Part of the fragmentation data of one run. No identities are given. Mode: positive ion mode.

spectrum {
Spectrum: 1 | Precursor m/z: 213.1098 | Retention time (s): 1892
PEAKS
- [213.1100]=100
- [174.0001]=9
- [182.2020]=8
- [53.9170]=8
- [133.0910]=8
- [122.8397]=7
}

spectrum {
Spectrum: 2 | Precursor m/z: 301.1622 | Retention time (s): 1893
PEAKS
- [301.1624]=100
- [217.2662]=27
- [215.1224]=7
- [71.8766]=6
- [81.9536]=6
- [51.9256]=6
- [51.9558]=5
}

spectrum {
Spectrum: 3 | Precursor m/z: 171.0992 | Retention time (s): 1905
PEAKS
- [171.0993]=100
- [125.0961]=11
- [153.0912]=9
- [153.1271]=9
- [111.0806]=7
- [72.0444]=7
- [83.0858]=6
- [62.0636]=6
- [168.1212]=6
- [133.1213]=5
- [55.0546]=5
- [51.0594]=5
}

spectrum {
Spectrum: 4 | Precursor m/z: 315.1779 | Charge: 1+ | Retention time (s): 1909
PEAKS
- [315.1780]=100
- [215.1436]=21
- [215.1312]=7
- [304.1797]=7
- [304.1592]=6
- [214.2432]=4
- [152.0668]=3
- [128.9457]=3
- [164.7980]=3
- [194.9843]=3
}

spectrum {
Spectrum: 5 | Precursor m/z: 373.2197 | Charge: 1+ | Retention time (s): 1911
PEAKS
- [373.2195]=100
- [304.1676]=6
- [148.1363]=5
- [74.0617]=4
- [91.8605]=4
- [297.7693]=4
- [327.2750]=4
- [101.8915]=4
}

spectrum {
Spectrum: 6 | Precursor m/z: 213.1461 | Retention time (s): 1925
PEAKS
- [213.1463]=100
- [107.0854]=3
- [100.8904]=3
- [202.2056]=3
}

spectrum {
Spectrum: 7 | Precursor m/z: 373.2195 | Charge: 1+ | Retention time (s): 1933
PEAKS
- [373.2199]=100
- [141.9242]=5
- [302.2384]=5
- [351.7136]=5
- [91.0345]=5
- [77.0152]=5
- [111.0675]=5
- [173.8088]=5
- [367.3536]=5
- [71.8906]=4
}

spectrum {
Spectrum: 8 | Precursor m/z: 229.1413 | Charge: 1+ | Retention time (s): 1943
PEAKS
- [229.1415]=100
- [219.0446]=14
- [215.1650]=10
- [151.1117]=8
- [95.0859]=7
- [121.9110]=6
- [215.2059]=5
- [169.1486]=5
- [94.1251]=5
- [69.8838]=5
- [72.9830]=5
- [62.0111]=4
- [50.9316]=4
}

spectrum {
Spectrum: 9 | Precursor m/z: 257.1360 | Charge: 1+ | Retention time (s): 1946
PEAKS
- [257.1362]=100
- [219.1844]=14
- [207.2224]=6
- [74.0653]=5
- [62.9402]=5
}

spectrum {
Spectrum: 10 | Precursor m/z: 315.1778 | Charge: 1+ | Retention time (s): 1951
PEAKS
- [315.1779]=100
- [215.1299]=22
- [304.1656]=11
- [71.9795]=4
- [137.0885]=3
- [163.0684]=3
- [305.2504]=3
- [177.8103]=3
}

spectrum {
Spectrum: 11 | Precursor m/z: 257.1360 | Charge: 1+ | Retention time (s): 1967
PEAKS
- [257.1364]=100
- [220.0782]=12
- [195.9663]=9
- [150.0996]=8
- [213.2568]=7
- [97.9583]=7
- [51.9242]=6
- [73.0728]=6
}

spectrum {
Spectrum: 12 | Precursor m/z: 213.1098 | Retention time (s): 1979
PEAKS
- [213.1098]=100
- [131.9655]=7
- [132.0503]=7
}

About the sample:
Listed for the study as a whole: Synechococcus, environmental samples
Instrument: Q Exactive HF
Preparation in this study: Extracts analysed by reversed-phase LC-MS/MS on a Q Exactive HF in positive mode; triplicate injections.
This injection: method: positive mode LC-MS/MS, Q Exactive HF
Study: DOM Interlab-LCMS 2021 - Lab24
Accession: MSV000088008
